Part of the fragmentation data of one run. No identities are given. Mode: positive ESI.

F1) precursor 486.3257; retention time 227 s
87.048 44, 103.077 28, 117.091 42, 125.019 34, 125.092 40, 153.084 30, 173.126 35, 177.109 33, 183.098 37, 225.066 28, 239.126 36, 251.123 33, 263.163 32, 276.128 35, 321.082 31, 386.179 29, 388.056 29, 403.291 29, 408.232 34, 411.299 28, 425.124 32, 433.287 31, 440.934 32, 455.920 40, 459.173 46, 467.573 44, 484.282 32, 486.323 100

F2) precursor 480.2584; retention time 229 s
97.069 26, 102.067 28, 107.047 97, 108.933 25, 133.086 50, 152.117 26, 155.100 24, 189.143 22, 201.251 28, 221.138 26, 223.135 24, 251.089 26, 251.120 23, 280.073 22, 283.172 100, 284.169 38, 296.197 26, 350.182 30, 351.045 28, 357.064 29, 358.892 35, 425.244 23, 431.270 27, 434.268 35, 445.152 24, 453.288 25, 459.284 23, 478.277 30

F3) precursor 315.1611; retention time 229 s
93.069 42, 97.026 52, 107.047 37, 121.107 20, 141.095 40, 148.050 26, 148.817 18, 149.058 100, 153.087 37, 177.090 51, 177.159 15, 195.078 42, 211.063 82, 218.095 52, 219.083 36, 245.115 45, 245.146 44, 246.065 50, 260.099 62, 260.159 59, 263.050 48, 263.237 58, 274.923 50, 279.189 93, 281.172 38, 295.192 47, 297.249 36, 300.207 52

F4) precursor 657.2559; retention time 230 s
107.051 37, 133.070 36, 167.067 36, 181.049 100, 184.071 45, 201.050 40, 205.042 34, 228.137 35, 247.170 35, 274.192 35, 309.173 43, 325.088 37, 330.946 36, 343.101 69, 353.097 38, 381.125 37, 383.099 34, 385.129 37, 413.232 41, 433.144 46, 485.144 35, 495.272 37, 506.975 36, 507.181 35, 515.290 38, 593.293 36, 619.382 38, 653.394 42

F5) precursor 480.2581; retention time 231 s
95.018 69, 103.042 72, 103.074 97, 107.049 72, 124.078 76, 127.043 89, 133.093 93, 177.108 85, 190.126 76, 192.140 63, 200.130 83, 203.101 100, 203.139 68, 209.095 69, 213.072 92, 227.126 79, 229.135 75, 251.120 84, 269.172 68, 271.189 71, 272.103 79, 283.165 79, 284.170 89, 375.179 76, 398.174 83, 425.276 91, 447.231 68, 478.258 69

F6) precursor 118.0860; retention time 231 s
108.643 15, 118.086 100

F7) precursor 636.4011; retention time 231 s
105.069 23, 111.847 24, 121.041 22, 133.088 67, 134.088 30, 174.137 33, 177.112 28, 179.067 25, 179.104 24, 195.094 23, 205.079 27, 231.065 27, 233.133 23, 245.087 21, 251.139 38, 252.129 23, 277.077 21, 289.066 24, 350.078 26, 397.096 27, 421.244 22, 426.175 21, 581.319 25, 601.354 26, 617.350 22, 628.673 30, 633.077 33, 636.395 100

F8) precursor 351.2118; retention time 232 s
99.043 48, 148.098 26, 177.116 27, 189.132 26, 200.130 26, 214.260 34, 234.118 30, 238.067 26, 264.160 18, 281.118 28, 288.134 31, 293.290 20, 299.866 29, 302.678 28, 303.952 26, 309.932 22, 310.145 21, 316.168 21, 327.059 25, 332.202 22, 332.706 18, 333.192 25, 342.108 23, 342.928 30, 343.194 39, 349.152 25, 349.200 23, 351.214 100

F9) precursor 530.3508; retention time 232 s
87.044 64, 93.071 42, 113.065 46, 127.072 59, 129.103 47, 133.086 63, 147.084 42, 173.092 44, 177.077 44, 181.046 67, 195.100 43, 199.150 43, 205.124 48, 217.084 44, 269.084 54, 303.124 42, 341.766 59, 359.035 42, 359.099 44, 467.212 62, 469.285 46, 477.321 100, 497.309 72, 501.663 42, 511.290 45, 515.204 47, 527.317 46, 527.358 53

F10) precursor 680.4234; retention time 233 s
89.059 24, 115.078 19, 117.093 17, 119.053 32, 133.083 14, 163.081 16, 175.096 12, 178.118 12, 181.050 13, 189.098 19, 189.978 14, 221.138 12, 234.114 13, 251.130 13, 294.175 13, 299.126 12, 300.193 12, 408.273 15, 425.042 16, 428.225 14, 457.147 12, 465.177 12, 572.907 15, 596.027 13, 617.276 13, 645.384 19, 661.028 14, 680.419 100

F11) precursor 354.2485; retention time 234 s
95.089 44, 103.073 78, 116.078 39, 133.082 35, 137.065 31, 138.086 40, 147.048 32, 147.101 62, 148.103 26, 160.104 33, 177.117 21, 189.170 40, 216.138 24, 221.138 60, 223.094 35, 227.000 21, 227.129 46, 229.120 23, 243.158 84, 277.033 40, 279.132 46, 293.163 24, 317.183 31, 317.222 56, 319.233 36, 352.182 39, 352.208 24, 354.249 100

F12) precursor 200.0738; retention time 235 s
91.054 81, 92.063 53, 137.125 45, 139.982 49, 155.017 100, 157.010 45, 158.033 61, 165.023 58, 167.106 18, 177.975 28, 181.121 24, 181.156 34, 183.093 38, 183.149 80, 184.151 60

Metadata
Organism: Homo sapiens
MS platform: maXis
Material: skin swab, Arm
Clinical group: healthy
Treatment: personal products resumed
Method: C18 positive ESI, maXis Q-TOF
Time: week 9
Project: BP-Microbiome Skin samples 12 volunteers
